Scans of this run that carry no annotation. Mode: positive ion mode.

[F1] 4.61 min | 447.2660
- 88.028;43
- 95.090;36
- 110.077;43
- 124.080;106
- 134.031;79
- 136.068;39
- 137.067;45
- 140.112;88
- 156.080;38
- 159.122;42
- 253.198;66
- 375.238;999
- 376.242;230
- 447.259;969

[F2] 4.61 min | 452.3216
- 110.076;850
- 111.081;138
- 133.106;174
- 137.064;297
- 145.105;177
- 156.081;999
- 159.120;133
- 253.202;159
- 377.242;148
- 406.307;486
- 407.312;188
- 415.324;150
- 449.268;200
- 450.295;339

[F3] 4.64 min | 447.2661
- 110.076;56
- 124.080;70
- 134.031;22
- 136.067;23
- 140.112;59
- 147.120;21
- 177.059;23
- 231.052;29
- 253.198;51
- 260.042;21
- 271.210;54
- 375.238;999
- 376.243;216
- 445.258;29

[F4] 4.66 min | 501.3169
- 86.102;94
- 98.102;322
- 99.105;39
- 116.076;228
- 120.086;54
- 132.086;116
- 134.101;173
- 217.174;537
- 218.176;90
- 229.158;110
- 245.169;999
- 246.171;193
- 273.163;510
- 274.167;73

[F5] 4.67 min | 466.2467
- 86.102;176
- 112.080;118
- 124.117;139
- 160.083;166
- 169.139;188
- 181.138;541
- 192.105;112
- 225.163;999
- 226.166;169
- 253.159;124
- 273.166;152
- 279.174;233
- 317.187;91
- 345.148;108

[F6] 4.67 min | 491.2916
- 86.102;48
- 120.087;131
- 149.101;91
- 166.090;75
- 183.155;68
- 209.137;82
- 211.151;51
- 233.168;57
- 351.185;112
- 369.197;107
- 419.263;999
- 420.268;201
- 455.220;52
- 489.321;72

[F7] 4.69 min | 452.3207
- 95.066;113
- 107.090;105
- 110.076;999
- 112.093;100
- 147.121;102
- 156.081;977
- 161.138;133
- 253.198;103
- 271.208;120
- 397.311;187
- 406.310;734
- 407.307;151
- 408.323;135
- 415.322;135

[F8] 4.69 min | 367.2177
- 93.076;69
- 95.092;120
- 105.075;66
- 110.076;148
- 119.091;77
- 126.027;62
- 145.103;72
- 149.137;77
- 166.126;60
- 189.134;67
- 263.079;69
- 365.201;140
- 365.233;87
- 367.213;999

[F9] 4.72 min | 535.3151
- 85.034;110
- 121.107;83
- 126.027;301
- 144.107;110
- 147.122;70
- 213.168;70
- 231.178;63
- 249.189;244
- 409.309;95
- 410.294;612
- 411.295;208
- 463.288;153
- 533.348;70
- 535.308;999

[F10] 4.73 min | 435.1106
- 124.044;47
- 133.107;57
- 147.122;77
- 161.136;42
- 170.104;105
- 216.110;161
- 228.051;927
- 229.058;999
- 230.061;154
- 276.130;54
- 293.213;43
- 414.232;66
- 432.242;46
- 435.105;137

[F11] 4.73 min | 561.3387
- 86.102;40
- 116.077;45
- 120.087;42
- 177.058;54
- 192.106;999
- 193.110;111
- 229.158;64
- 305.189;356
- 306.192;100
- 333.185;166
- 334.188;42
- 516.200;40
- 558.292;48
- 559.297;42

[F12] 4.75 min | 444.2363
- 137.064;999
- 138.069;80
- 138.094;50
- 177.059;40
- 243.215;222
- 250.148;145
- 251.179;44
- 267.174;144
- 285.112;59
- 325.106;52
- 327.125;46
- 351.089;110
- 375.238;73
- 398.207;39

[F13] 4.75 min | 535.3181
- 120.085;44
- 126.027;66
- 135.120;49
- 231.176;61
- 249.189;71
- 255.115;100
- 410.295;221
- 411.297;52
- 463.290;999
- 464.292;245
- 465.298;44
- 481.250;83
- 533.309;86
- 533.348;66

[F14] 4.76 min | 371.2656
- 121.107;290
- 135.122;315
- 145.106;334
- 147.121;316
- 157.105;381
- 159.121;647
- 199.154;311
- 211.152;528
- 237.167;304
- 245.158;307
- 259.175;464
- 335.240;379
- 353.251;999
- 354.253;320

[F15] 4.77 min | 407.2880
- 145.105;271
- 147.122;264
- 157.107;320
- 159.120;279
- 197.137;270
- 199.152;490
- 213.169;869
- 227.148;256
- 231.178;263
- 245.158;274
- 307.245;258
- 325.256;626
- 353.250;999
- 371.261;624

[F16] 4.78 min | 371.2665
- 107.091;254
- 133.106;260
- 135.120;187
- 145.106;350
- 147.121;231
- 157.106;181
- 159.122;403
- 161.137;201
- 171.122;193
- 199.151;231
- 252.191;199
- 259.173;188
- 353.250;650
- 371.262;999

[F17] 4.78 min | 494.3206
- 134.065;164
- 161.064;181
- 186.153;367
- 245.158;404
- 258.189;436
- 287.168;518
- 304.195;231
- 312.199;999
- 313.194;351
- 330.209;526
- 376.215;253
- 395.265;208
- 419.262;150
- 491.285;149

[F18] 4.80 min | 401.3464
- 72.087;309
- 95.090;132
- 109.105;149
- 228.163;133
- 242.178;253
- 267.236;143
- 348.295;470
- 349.297;127
- 365.319;308
- 366.303;999
- 367.306;284
- 383.329;699
- 384.319;362
- 401.341;714

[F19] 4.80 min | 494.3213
- 134.066;160
- 161.064;146
- 165.061;182
- 186.151;169
- 245.158;290
- 258.189;350
- 287.169;454
- 304.192;142
- 312.199;999
- 313.188;334
- 330.209;698
- 331.210;142
- 376.214;312
- 412.289;157

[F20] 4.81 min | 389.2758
- 107.091;257
- 133.107;246
- 135.121;243
- 145.105;310
- 159.122;352
- 185.136;259
- 199.151;231
- 211.151;211
- 227.149;235
- 335.242;236
- 353.251;999
- 354.251;249
- 371.261;915
- 372.267;236

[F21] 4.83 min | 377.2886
- 93.075;282
- 121.106;328
- 147.086;393
- 173.100;280
- 175.080;291
- 187.116;324
- 201.095;411
- 216.106;401
- 225.167;253
- 243.178;435
- 253.162;297
- 271.173;361
- 342.246;999
- 359.273;825

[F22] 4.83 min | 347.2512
- 81.076;137
- 95.091;168
- 107.091;132
- 109.106;190
- 121.106;156
- 133.106;137
- 145.106;109
- 147.121;155
- 159.121;115
- 247.210;156
- 265.220;164
- 275.204;448
- 293.214;999
- 294.218;114

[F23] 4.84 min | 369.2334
- 95.091;30
- 105.076;29
- 133.107;34
- 145.106;64
- 147.121;32
- 157.104;59
- 159.122;60
- 161.138;30
- 185.136;28
- 199.150;29
- 213.167;39
- 353.253;37
- 355.267;167
- 369.228;999

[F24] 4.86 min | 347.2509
- 81.076;194
- 93.076;174
- 95.092;238
- 107.090;156
- 109.106;185
- 121.107;287
- 133.107;192
- 135.122;143
- 145.106;170
- 147.122;232
- 159.121;168
- 265.220;203
- 275.205;553
- 293.215;999

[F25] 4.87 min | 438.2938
- 85.035;390
- 103.081;68
- 123.049;704
- 124.052;59
- 131.076;505
- 144.106;105
- 149.066;72
- 163.081;105
- 231.118;71
- 249.189;188
- 277.184;778
- 278.188;146
- 379.213;137
- 438.289;999

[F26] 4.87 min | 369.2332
- 105.077;154
- 107.092;135
- 121.107;145
- 133.107;176
- 145.106;201
- 147.121;128
- 159.123;253
- 171.123;227
- 173.136;132
- 199.152;183
- 213.169;295
- 254.206;159
- 355.267;774
- 369.229;999

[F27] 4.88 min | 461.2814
- 389.254;999
- 390.257;224
- 391.259;28
- 461.275;943

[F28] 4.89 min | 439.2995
- 85.034;99
- 85.070;51
- 103.080;208
- 117.097;80
- 123.049;222
- 131.075;999
- 132.078;100
- 137.064;105
- 149.065;48
- 189.114;60
- 231.114;94
- 249.187;70
- 277.183;221
- 437.247;46

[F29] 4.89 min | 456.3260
- 103.081;103
- 131.075;461
- 132.080;30
- 189.116;22
- 389.179;21
- 389.254;999
- 454.331;28

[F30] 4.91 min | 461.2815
- 331.212;20
- 389.253;999
- 390.257;226
- 391.259;33

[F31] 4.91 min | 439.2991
- 103.081;393
- 123.049;120
- 131.075;999
- 132.079;80
- 137.064;979
- 138.069;66
- 231.118;64
- 250.148;119
- 267.170;61
- 277.186;100
- 308.070;345
- 309.072;67
- 351.090;293
- 422.159;76

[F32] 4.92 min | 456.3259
- 103.081;141
- 131.075;510
- 132.078;48
- 189.116;20
- 331.207;36
- 351.184;48
- 352.190;21
- 369.198;22
- 389.253;999

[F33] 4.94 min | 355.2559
- 93.075;370
- 95.091;516
- 105.076;423
- 107.091;394
- 119.090;670
- 131.089;363
- 133.105;670
- 135.121;371
- 145.106;525
- 147.122;520
- 159.122;999
- 199.153;571
- 213.169;678
- 353.234;896

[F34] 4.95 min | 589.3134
- 299.143;237
- 300.145;47
- 343.170;59
- 346.194;52
- 348.209;103
- 349.213;36
- 392.200;69
- 406.213;101
- 421.240;123
- 447.216;37
- 464.221;577
- 465.227;496
- 466.235;999
- 467.239;224

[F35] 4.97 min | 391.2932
- 105.075;232
- 107.090;350
- 119.090;433
- 133.106;523
- 145.106;310
- 147.121;662
- 159.121;312
- 161.138;573
- 207.142;445
- 247.174;354
- 261.188;392
- 355.267;999
- 356.271;229
- 373.276;305

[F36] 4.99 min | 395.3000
- 147.085;582
- 151.080;474
- 161.099;322
- 163.080;515
- 175.081;456
- 175.117;361
- 203.111;273
- 245.193;543
- 255.177;351
- 273.189;547
- 330.246;999
- 359.273;841
- 360.262;429
- 377.283;874

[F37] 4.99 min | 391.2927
- 107.089;458
- 119.091;431
- 133.106;546
- 145.107;340
- 147.121;683
- 157.106;451
- 161.138;579
- 207.143;359
- 261.189;353
- 330.246;423
- 355.266;999
- 359.271;463
- 373.279;323
- 377.283;353

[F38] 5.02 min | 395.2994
- 70.072;295
- 147.085;635
- 151.080;411
- 161.101;305
- 163.080;602
- 175.080;441
- 175.115;460
- 245.194;626
- 255.178;341
- 273.188;481
- 330.246;936
- 359.273;841
- 360.260;499
- 377.283;999

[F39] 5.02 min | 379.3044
- 72.087;552
- 81.076;271
- 95.091;300
- 109.105;315
- 113.065;229
- 133.105;292
- 157.104;224
- 171.120;290
- 245.194;332
- 263.203;228
- 344.260;679
- 361.289;593
- 362.273;999
- 363.276;314

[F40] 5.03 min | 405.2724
- 97.069;216
- 133.104;246
- 159.121;290
- 209.137;281
- 227.147;333
- 268.188;466
- 350.310;239
- 351.234;420
- 353.251;389
- 368.322;583
- 369.248;999
- 370.246;223
- 385.344;429
- 403.354;252

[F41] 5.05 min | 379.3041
- 81.076;197
- 95.092;120
- 147.086;193
- 157.104;105
- 175.081;131
- 227.179;114
- 245.194;150
- 273.187;155
- 344.260;317
- 361.285;235
- 362.275;292
- 363.279;109
- 377.236;157
- 379.299;999

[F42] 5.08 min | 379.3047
- 147.085;370
- 151.080;258
- 161.101;195
- 163.080;315
- 175.080;290
- 175.116;202
- 245.194;347
- 255.178;210
- 273.189;359
- 290.215;160
- 344.262;995
- 345.264;195
- 361.288;999
- 362.291;190

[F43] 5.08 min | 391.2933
- 119.090;150
- 121.106;157
- 133.106;226
- 135.122;225
- 145.106;186
- 147.122;341
- 159.122;522
- 161.137;330
- 173.137;208
- 199.152;174
- 213.168;193
- 337.256;309
- 355.266;999
- 356.269;269

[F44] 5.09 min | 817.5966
- 159.121;49
- 161.137;27
- 313.220;23
- 319.245;25
- 337.256;112
- 338.259;30
- 343.265;28
- 355.266;999
- 356.270;274
- 357.273;32
- 373.277;628
- 374.280;182
- 375.282;20
- 391.288;36

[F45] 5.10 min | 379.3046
- 147.085;442
- 151.080;287
- 161.101;218
- 163.080;402
- 175.080;339
- 175.116;267
- 203.111;182
- 245.194;375
- 255.178;205
- 273.189;407
- 344.262;999
- 345.265;195
- 361.288;947
- 362.290;183

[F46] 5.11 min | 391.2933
- 107.091;156
- 133.106;222
- 135.122;260
- 145.106;189
- 147.122;271
- 159.121;612
- 161.137;314
- 173.138;210
- 177.132;168
- 199.152;171
- 213.168;168
- 337.255;324
- 355.266;999
- 356.270;224

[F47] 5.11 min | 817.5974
- 159.121;47
- 161.137;28
- 313.220;24
- 319.245;25
- 337.256;119
- 338.259;28
- 343.267;23
- 355.266;999
- 356.270;268
- 357.273;38
- 373.277;652
- 374.280;181
- 379.298;28
- 391.288;40

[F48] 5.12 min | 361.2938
- 119.091;298
- 129.075;276
- 143.090;283
- 147.085;794
- 151.079;409
- 161.101;354
- 163.080;410
- 171.121;279
- 175.080;460
- 175.118;469
- 245.195;359
- 273.186;275
- 344.262;999
- 361.289;536

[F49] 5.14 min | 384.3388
- 72.087;128
- 81.076;42
- 95.091;74
- 119.091;37
- 121.106;49
- 133.105;46
- 147.121;40
- 231.215;37
- 330.282;65
- 348.293;999
- 349.296;307
- 350.298;40
- 365.320;437
- 366.323;149

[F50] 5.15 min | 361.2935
- 72.088;137
- 129.074;154
- 147.085;279
- 151.080;167
- 161.101;135
- 163.079;242
- 175.081;151
- 175.115;137
- 245.194;180
- 273.189;140
- 324.293;999
- 325.295;255
- 341.320;434
- 344.262;383

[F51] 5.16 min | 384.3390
- 72.087;173
- 81.076;42
- 93.076;44
- 95.091;82
- 109.106;48
- 119.090;41
- 121.107;50
- 133.106;45
- 231.213;43
- 330.281;58
- 348.293;999
- 349.296;296
- 365.319;410
- 366.322;173

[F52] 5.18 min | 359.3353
- 72.087;109
- 81.077;51
- 95.091;75
- 109.106;67
- 121.106;29
- 147.085;49
- 151.079;36
- 306.282;79
- 324.293;999
- 325.295;185
- 341.320;438
- 342.318;105
- 344.260;37
- 359.331;64

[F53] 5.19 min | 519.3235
- 169.137;36
- 171.096;40
- 197.113;86
- 197.132;93
- 199.092;36
- 200.147;58
- 215.122;127
- 227.157;82
- 279.174;47
- 310.187;38
- 328.205;138
- 356.199;36
- 447.295;999
- 448.298;213

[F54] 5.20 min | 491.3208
- 86.102;430
- 95.090;128
- 116.076;232
- 128.075;127
- 149.101;174
- 220.101;187
- 229.158;102
- 234.154;999
- 235.155;178
- 255.175;293
- 262.147;309
- 333.178;263
- 473.303;207
- 489.319;256

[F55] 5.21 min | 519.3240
- 171.095;21
- 197.112;32
- 197.132;39
- 200.149;21
- 215.122;56
- 227.159;32
- 328.205;48
- 447.295;999
- 448.299;258
- 449.300;34
- 517.350;30

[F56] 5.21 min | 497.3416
- 103.080;240
- 117.095;78
- 126.026;115
- 131.075;999
- 132.078;80
- 133.107;59
- 135.123;89
- 149.101;590
- 175.119;67
- 189.128;135
- 208.068;78
- 215.183;69
- 339.270;113
- 464.285;255

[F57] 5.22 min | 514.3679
- 103.081;110
- 112.118;77
- 116.075;35
- 117.096;44
- 131.075;738
- 132.078;61
- 146.101;65
- 189.117;45
- 259.185;298
- 260.186;33
- 287.179;88
- 415.225;29
- 447.296;999
- 512.274;76

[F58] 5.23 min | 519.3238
- 447.295;999
- 448.299;232
- 449.299;42
- 517.351;25

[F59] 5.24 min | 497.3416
- 59.058;42
- 103.081;194
- 104.084;40
- 117.095;52
- 126.027;60
- 131.075;999
- 132.078;83
- 147.120;41
- 149.101;326
- 187.153;40
- 189.129;78
- 190.137;39
- 339.270;43
- 464.286;104

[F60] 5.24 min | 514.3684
- 103.081;89
- 112.117;152
- 116.076;45
- 117.096;42
- 131.075;810
- 132.078;56
- 146.101;110
- 189.117;70
- 229.158;44
- 259.184;658
- 260.187;91
- 287.179;223
- 288.184;33
- 447.295;999

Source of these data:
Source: Mus musculus
MS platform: impact
Treatment: uninfected control
Infection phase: post
Material: feces
Extract: 50% methanol
Time: day 10 post-infection
Method: LC-MS C18 positive ESI, maXis Impact
Health: healthy
Latitude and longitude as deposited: 32.84 N, 117.26 W
